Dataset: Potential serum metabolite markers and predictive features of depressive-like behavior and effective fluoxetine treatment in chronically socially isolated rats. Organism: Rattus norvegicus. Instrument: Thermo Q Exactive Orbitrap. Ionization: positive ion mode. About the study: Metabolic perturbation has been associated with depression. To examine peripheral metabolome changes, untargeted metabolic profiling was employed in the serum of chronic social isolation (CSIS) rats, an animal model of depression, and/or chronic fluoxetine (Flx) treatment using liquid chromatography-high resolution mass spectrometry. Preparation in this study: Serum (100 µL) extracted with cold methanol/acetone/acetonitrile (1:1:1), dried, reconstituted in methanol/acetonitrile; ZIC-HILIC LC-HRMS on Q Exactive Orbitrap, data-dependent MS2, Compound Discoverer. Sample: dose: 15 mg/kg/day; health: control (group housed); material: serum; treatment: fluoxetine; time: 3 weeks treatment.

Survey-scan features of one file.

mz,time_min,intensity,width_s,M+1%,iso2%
105.0451,11.49,7.4e5,23,-,-
90.9732,11.49,7.2e5,23,-,-
78.0946,11.49,6.9e5,16,-,-
839.3378,11.49,6.8e5,23,-,-
669.3703,11.49,6.8e5,23,-,-
737.3566,11.49,6.6e5,23,61,-
90.9723,11.49,6.0e5,23,-,-
105.0374,11.49,5.6e5,19,-,-
641.8827,11.49,5.5e5,19,43,-
474.9390,11.49,5.3e5,36,-,-
879.8380,11.49,4.5e5,19,-,-
338.9641,11.49,4.0e5,36,-,-
601.3827,11.49,3.3e5,26,40,-
158.9549,11.49,3.3e5,29,-,-
90.7300,11.49,2.0e5,29,-,-
107.7267,11.49,2.0e5,26,-,-
880.3381,11.49,1.9e5,19,-,-
105.0314,11.49,1.8e5,16,-,-
105.0540,11.49,1.7e5,26,-,-
594.9184,11.49,1.5e5,26,-,-
73.7333,11.49,1.3e5,29,-,-
90.9671,11.49,1.2e5,29,-,-
124.7235,11.49,1.2e5,23,-,-
176.0656,11.49,1.2e5,29,-,-
291.1657,11.49,9.5e4,23,-,-
180.0990,11.49,9.3e4,23,-,-
805.3441,11.55,1.0e6,26,-,-
771.3510,11.55,9.6e5,23,-,-
743.8625,11.55,8.8e5,19,-,-
703.3640,11.55,7.5e5,23,-,-
709.8696,11.55,6.9e5,26,-,-
873.3312,11.55,6.7e5,19,-,-
675.8760,11.55,6.6e5,23,-,-
635.3760,11.55,6.5e5,23,-,-
406.9519,11.55,5.4e5,36,-,-
845.8440,11.55,5.2e5,26,-,-
85.6488,11.55,4.4e5,16,-,-
362.9069,11.55,4.3e5,29,-,-
105.0470,11.55,3.8e5,26,-,-
746.8884,11.55,3.5e5,16,-,-
607.8882,11.55,3.5e5,26,-,-
812.3518,11.55,3.3e5,23,-,-
166.0834,11.55,2.9e5,23,-,-
226.9329,11.55,2.9e5,33,-,-
610.9132,11.55,2.8e5,36,-,-
64.0216,11.55,2.7e5,23,-,-
744.3645,11.55,2.6e5,26,-,-
846.3466,11.55,2.4e5,13,-,-
567.3892,11.55,2.3e5,20,-,-
778.3578,11.55,2.3e5,16,-,-
64.0297,11.55,2.2e5,19,-,-
64.0098,11.55,2.1e5,26,-,-
202.9899,11.55,2.0e5,39,-,-
710.3707,11.55,1.8e5,23,-,-
105.0493,11.55,1.6e5,29,-,-
662.9044,11.55,1.5e5,20,-,-
420.8838,11.55,1.4e5,33,-,-
268.9613,11.55,1.4e5,26,-,-
624.8476,11.55,1.2e5,26,-,-
105.0299,11.55,1.2e5,29,-,-
105.0712,11.55,1.2e5,26,-,-
90.9660,11.55,9.4e4,29,-,-
240.1051,11.55,8.1e4,29,-,-
289.9651,11.60,4.7e5,10,-,-
110.0269,11.60,4.0e5,10,-,-
90.9798,11.60,3.8e5,39,-,-
105.0362,11.60,3.4e5,32,-,-
64.0182,11.66,1.3e6,26,-,-
64.0187,11.66,5.0e5,32,-,-
542.9265,11.66,4.3e5,36,-,-
166.0861,11.66,3.4e5,158,-,-
64.0193,11.66,3.2e5,26,-,-
78.0947,11.66,2.6e5,16,-,-
160.0755,11.66,1.4e5,16,-,-
83.0513,11.66,7.8e4,42,-,-
621.9293,11.71,1.4e6,10,-,-
689.9163,11.71,1.1e6,10,-,-
757.9041,11.71,1.0e6,10,-,-
825.8905,11.71,8.9e5,10,-,-
140.0679,11.71,7.7e5,26,-,-
260.0111,11.71,6.8e5,10,-,-
220.0197,11.71,5.9e5,10,-,-
198.0379,11.71,5.3e5,10,-,-
288.0069,11.71,5.0e5,10,-,-
893.8790,11.71,4.1e5,10,-,-
90.9807,11.71,3.3e5,36,-,-
798.8774,11.71,1.8e5,29,-,-
730.8860,11.71,1.4e5,13,-,-
222.1136,11.71,1.1e5,277,-,-
218.9195,11.71,8.3e4,16,-,-
82.0416,11.71,6.6e4,132,-,-
64.0178,11.76,1.1e6,33,-,-
285.0425,11.76,6.6e5,10,-,-
219.0972,11.76,6.4e5,10,-,-
365.1045,11.76,3.0e5,10,-,-
217.1041,11.76,2.8e5,52,-,-
231.1698,11.82,5.5e5,10,-,-
433.0921,11.82,1.3e5,20,-,-
488.8711,11.82,9.9e4,16,-,-
556.8585,11.82,9.1e4,26,-,-
863.9581,11.87,9.5e5,16,89,-
874.9495,11.87,8.6e5,16,107,-
852.9670,11.87,8.3e5,13,94,-
885.9399,11.87,8.0e5,13,108,-
896.9319,11.87,5.2e5,13,-,-
216.9222,11.87,2.5e5,42,-,-
304.8936,11.87,1.2e5,23,-,-
239.0132,11.87,1.0e5,33,-,-
181.0080,11.87,9.0e4,39,-,-
158.0810,11.87,7.9e4,26,-,-
169.9854,11.87,6.2e4,16,-,-
252.0770,11.93,1.1e6,16,-,-
123.0852,11.93,7.3e5,26,-,-
235.0658,11.93,4.6e5,16,-,-
191.1022,11.93,4.6e5,13,-,-
213.0841,11.93,3.5e5,20,-,-
241.0289,11.93,8.4e4,16,-,-
124.0389,11.93,7.6e4,20,-,-
255.9772,11.98,9.0e5,13,-,-
192.0370,11.98,5.7e5,13,-,-
107.0601,11.98,6.7e4,26,-,-
107.9666,11.98,3.9e4,26,-,-
101.0707,12.04,1.3e6,13,-,-
151.0474,12.04,1.2e6,10,-,-
148.0731,12.04,9.8e5,13,-,-
61.0398,12.04,9.4e5,29,-,-
79.0429,12.04,8.9e5,10,-,-
117.0656,12.04,6.2e5,13,-,-
102.0548,12.04,5.7e5,26,-,-
152.0315,12.04,5.0e5,13,-,-
132.0537,12.04,4.3e5,10,-,-
141.1131,12.04,4.3e5,23,-,-
304.1494,12.04,3.1e5,10,-,-
131.0466,12.04,2.7e5,13,-,-
518.3202,12.04,2.2e5,23,-,-
80.0494,12.04,1.7e5,19,-,-
82.0650,12.04,1.4e5,16,-,-
542.3205,12.04,1.1e5,19,-,-
242.0216,12.04,1.0e5,10,-,-
175.1073,12.04,9.0e4,23,-,-
566.3200,12.04,8.2e4,29,-,-
83.0804,12.04,5.6e4,45,-,-
202.1068,12.04,5.4e4,23,-,-
149.0263,12.09,1.2e6,13,-,-
158.1173,12.09,2.5e5,89,-,-
190.0304,12.09,1.5e5,10,-,-
240.0786,12.09,1.3e5,332,-,-
212.0120,12.09,1.2e5,13,-,-
126.0217,12.09,1.1e5,59,-,-
145.1050,12.09,5.9e4,39,-,-
73.0840,12.09,4.4e4,73,-,-
242.0751,12.09,4.0e4,46,-,-
218.0007,12.14,2.0e5,13,-,-
285.9877,12.14,1.7e5,10,-,-
318.0636,12.14,1.2e5,10,-,-
282.1174,12.14,9.7e4,26,-,-
87.0551,12.20,8.5e5,13,-,-
173.0917,12.20,6.7e5,10,-,-
146.0808,12.20,6.1e5,23,-,-
60.0558,12.20,5.6e5,116,-,-
116.0340,12.20,5.5e5,13,-,-
277.0376,12.20,5.3e5,10,-,-
106.0535,12.20,4.6e5,10,-,-
106.0528,12.20,4.1e5,10,-,-
496.3386,12.20,3.5e5,79,-,-
165.0876,12.20,3.5e5,10,-,-
173.0781,12.20,3.5e5,128,-,-
127.0863,12.20,3.0e5,10,-,-
74.0235,12.20,2.9e5,16,-,-
189.0866,12.20,1.7e5,10,-,-
110.0199,12.20,1.6e5,26,-,-
544.3385,12.20,1.5e5,76,-,-
138.0546,12.20,1.4e5,23,-,-
520.3389,12.20,1.4e5,86,35,-
176.1026,12.20,1.4e5,13,-,-
203.1021,12.20,1.4e5,13,-,-
79.9897,12.20,1.2e5,79,-,-
157.0604,12.20,1.2e5,10,-,-
124.0885,12.20,1.2e5,26,-,-
134.0577,12.20,1.2e5,10,-,-
546.3519,12.20,1.0e5,45,-,-
110.0598,12.20,1.0e5,85,-,-
238.1114,12.20,7.8e4,89,-,-
265.1110,12.20,7.4e4,39,-,-
238.1088,12.20,6.8e4,79,-,-
157.0969,12.20,5.9e4,132,-,-
284.3303,12.20,5.0e4,46,-,-
209.9456,12.20,4.8e4,46,-,-
129.1043,12.20,4.7e4,66,-,-
110.0268,12.20,4.5e4,36,-,-
342.3356,12.20,4.4e4,36,-,-
83.0707,12.20,4.0e4,46,-,-
125.0757,12.20,4.0e4,49,-,-
210.0572,12.20,3.6e4,20,-,-
219.1333,12.20,3.5e4,20,-,-
238.1149,12.20,3.1e4,100,-,-
167.0893,12.20,3.0e4,126,-,-
221.0917,12.20,2.9e4,103,-,-
510.3539,12.20,2.4e4,103,-,-
74.0963,12.25,1.2e6,49,-,-
144.9818,12.25,8.6e5,20,-,-
150.0758,12.25,6.8e5,13,-,-
141.1132,12.25,4.9e5,16,-,-
154.9899,12.25,4.0e5,30,-,-
130.1588,12.25,4.0e5,52,-,-
223.9879,12.25,1.2e5,16,-,-
336.1908,12.25,1.2e5,13,-,-
274.0890,12.25,1.0e5,13,-,-
331.1103,12.25,8.2e4,33,-,-
553.7761,12.25,6.0e4,13,-,-
251.0994,12.25,5.5e4,20,-,-
82.0525,12.25,4.2e4,86,-,-
156.0766,12.25,3.8e4,106,-,-
784.5783,12.25,3.1e4,56,-,-
75.0553,12.25,2.5e4,103,-,-
896.4839,12.31,6.8e5,13,92,-
249.1075,12.31,5.4e5,20,-,-
234.0967,12.31,2.7e5,26,10,-
252.1072,12.31,2.1e5,23,-,-
139.0550,12.36,8.8e5,13,-,-
175.0823,12.36,3.6e5,13,-,-
178.0084,12.36,2.7e5,13,-,-
183.0189,12.36,1.3e5,10,-,-
199.9903,12.36,1.2e5,13,-,-
205.0007,12.36,5.9e4,13,-,-
782.5660,12.36,5.8e4,136,54,-
263.1496,12.42,1.2e5,13,-,-
380.2549,12.42,6.0e4,192,-,-
74.0600,12.47,7.4e5,103,-,-
141.1132,12.47,5.0e5,30,-,-
294.9380,12.47,3.8e4,13,-,-
87.0997,12.47,3.6e4,106,-,-
83.0422,12.47,3.6e4,23,-,-
183.0096,12.47,3.0e4,20,-,-
86.0234,12.47,2.9e4,93,-,-
174.0815,12.47,2.6e4,26,-,-
121.0839,12.47,2.5e4,100,-,-
105.0738,12.47,2.4e4,90,-,-
229.1178,12.53,1.1e6,33,11,-
88.0755,12.53,6.5e5,49,-,-
84.0806,12.53,5.7e5,23,-,-
309.1285,12.53,4.1e5,27,11,-
164.0915,12.53,2.6e5,17,-,-
124.0887,12.53,1.1e5,23,-,-
310.1124,12.53,1.1e5,27,-,-
83.0518,12.53,9.7e4,17,-,-
83.0687,12.53,9.5e4,13,-,-
138.0547,12.53,8.9e4,23,-,-
270.9769,12.53,5.7e4,17,-,-
291.1179,12.53,5.5e4,23,-,-
353.0920,12.53,3.7e4,23,-,-
273.0817,12.53,3.6e4,30,-,-
145.0968,12.53,3.6e4,20,-,-
402.1254,12.58,4.2e5,17,13,9
860.4706,12.58,2.4e5,13,36,-
302.2066,12.58,2.1e5,40,15,-
406.1321,12.58,7.0e4,17,-,-
156.0418,12.58,4.3e4,103,-,-
139.0864,12.58,3.9e4,90,-,-
129.1384,12.58,2.5e4,17,-,-
227.0634,12.64,3.5e5,10,-,-
188.0550,12.64,2.5e5,10,-,-
177.0867,12.64,6.6e4,17,-,-
519.3239,12.64,2.8e4,23,-,-
128.0816,12.64,2.7e4,87,-,-
197.1281,12.64,2.0e4,67,-,-
142.0496,12.69,1.1e5,20,-,-
72.0444,12.69,2.5e4,73,-,-
140.1067,12.69,2.3e4,70,-,-
95.0563,12.69,2.1e4,57,-,-
70.0651,12.75,1.3e6,13,5,-
214.0583,12.75,8.9e5,13,-,-
177.1000,12.75,6.0e5,13,-,-
115.0864,12.75,5.9e5,13,-,-
114.0548,12.75,5.0e5,13,-,-
200.1025,12.75,3.3e5,13,-,-
133.0969,12.75,2.9e5,13,-,-
141.0656,12.75,2.7e5,13,-,-
160.0733,12.75,2.4e5,13,-,-
271.0480,12.75,1.9e5,16,-,-
181.0583,12.75,1.6e5,16,-,-
130.0972,12.75,1.3e5,10,-,-
153.0632,12.75,1.1e5,13,-,-
83.0522,12.75,1.1e5,30,-,-
83.0400,12.75,5.3e4,40,-,-
68.0495,12.75,3.8e4,56,-,-
86.0976,12.75,2.4e4,26,-,-
309.2242,12.75,2.0e4,17,-,-
220.0663,12.80,9.4e5,16,7,-
84.0806,12.80,6.7e5,20,-,-
120.0653,12.80,6.4e5,63,-,-
72.0807,12.80,5.9e5,283,-,-
146.0809,12.80,5.3e5,103,-,-
122.0809,12.80,3.7e5,13,-,-
395.1612,12.80,2.7e5,13,-,-
286.1390,12.80,1.7e5,13,-,-
176.1129,12.80,1.1e5,13,-,-
176.0919,12.80,1.1e5,16,-,-
758.5670,12.80,9.0e4,139,-,-
288.1907,12.80,8.2e4,20,-,-
497.3419,12.80,7.8e4,136,-,-
138.0547,12.80,7.8e4,90,-,-
522.3546,12.80,7.2e4,169,-,-
60.0809,12.80,7.0e4,136,-,-
786.5982,12.80,5.4e4,136,-,-
236.0402,12.80,5.1e4,10,-,-
545.3414,12.80,4.5e4,70,-,-
288.0535,12.80,4.4e4,16,-,-
92.1100,12.80,3.7e4,270,-,-
77.0911,12.80,3.4e4,133,-,-
192.1015,12.80,3.0e4,100,-,-
92.0367,12.80,3.0e4,83,-,-
141.1020,12.80,2.8e4,26,-,-
173.1282,12.80,2.5e4,73,-,-
129.0737,12.80,2.3e4,46,-,-
106.0860,12.80,2.3e4,77,-,-
89.0425,12.80,2.2e4,26,-,-
77.0700,12.80,2.1e4,23,-,-
288.0739,12.86,2.0e5,30,-,-
270.0634,12.86,1.9e5,17,-,-
110.0199,12.86,1.6e5,37,-,-
191.0658,12.86,1.1e5,13,-,-
157.0057,12.86,5.9e4,63,-,-
137.9872,12.86,5.0e4,33,-,-
310.0557,12.86,4.1e4,33,-,-
195.9931,12.86,3.4e4,63,-,-
103.9551,12.86,3.0e4,100,-,-
118.0900,12.86,2.6e4,26,-,-
100.0789,12.86,2.5e4,27,-,-
152.9945,12.86,2.0e4,27,-,-
127.0499,12.86,2.0e4,50,-,-
834.8873,12.91,4.7e5,20,88,-
401.1730,12.91,2.2e5,13,17,-
118.0815,12.91,2.5e4,60,-,-
270.0998,12.97,4.0e5,10,-,-
266.1591,12.97,4.0e5,13,-,-
89.0684,12.97,2.7e5,10,-,-
651.2433,12.97,7.4e4,17,-,-
274.0914,12.97,6.8e4,20,-,-
634.2169,12.97,6.4e4,17,-,-
454.1543,12.97,6.2e4,20,-,-
292.1017,12.97,5.9e4,46,-,-
531.7683,12.97,4.6e4,27,59,-
320.1630,12.97,4.0e4,13,-,-
295.1127,12.97,3.7e4,26,-,-
150.0548,12.97,2.5e4,57,-,-
128.0618,12.97,2.4e4,53,-,-
170.0809,12.97,2.3e4,63,-,-
121.0646,12.97,2.2e4,70,-,-
154.0584,12.97,2.2e4,33,-,-
71.0127,12.97,2.1e4,53,-,-
226.1643,12.97,2.1e4,90,-,-
216.0627,13.03,1.2e6,13,-,-
305.1447,13.03,9.0e5,13,9,-
403.2290,13.03,7.5e5,13,14,-
298.1002,13.03,7.0e5,13,-,-
320.0820,13.03,1.9e5,17,-,-
327.1266,13.03,1.2e5,10,-,-
250.0913,13.03,6.4e4,20,-,-
259.0911,13.03,4.6e4,20,-,-
99.0551,13.03,4.1e4,419,-,-
366.3356,13.03,2.8e4,43,-,-
123.0913,13.03,2.5e4,97,-,-
140.0104,13.03,2.3e4,23,-,-
182.0089,13.03,2.3e4,70,-,-
203.1023,13.03,2.3e4,20,-,-
122.0598,13.03,2.3e4,60,-,-
123.0852,13.08,1.5e6,113,9,-
235.0920,13.08,1.3e6,13,-,-
86.0962,13.08,5.0e5,135,-,-
141.1132,13.08,5.0e5,23,-,-
342.0640,13.08,1.1e5,13,-,-
268.1019,13.08,8.8e4,23,-,-
220.0812,13.08,6.3e4,27,-,-
240.1334,13.08,4.7e4,17,-,-
259.1760,13.08,4.1e4,10,-,-
520.5074,13.08,3.4e4,57,-,-
156.0718,13.08,3.3e4,116,-,-
154.0496,13.08,3.2e4,113,-,-
168.0652,13.08,3.2e4,50,-,-
200.1277,13.08,3.0e4,284,-,-
256.1749,13.08,2.8e4,54,-,-
153.1019,13.08,2.5e4,47,-,-
137.0707,13.08,2.0e4,33,-,-
381.2595,13.08,2.0e4,53,-,-
133.0798,13.08,1.9e4,17,-,-
76.0756,13.14,1.0e5,300,-,-
138.1023,13.14,1.0e5,20,-,-
215.1023,13.14,4.7e4,10,-,-
81.0422,13.14,4.7e4,37,-,-
347.2069,13.14,4.3e4,13,-,-
188.0702,13.14,2.5e4,53,-,-
191.0399,13.14,2.1e4,23,-,-
133.0606,13.19,7.8e4,17,-,-
216.9224,13.19,3.0e4,54,-,-
83.0731,13.19,2.6e4,30,-,-
169.0968,13.25,2.4e5,30,-,-
295.0951,13.25,2.2e5,13,-,-
152.0703,13.25,2.0e5,40,10,-
135.0026,13.25,1.4e5,70,-,-
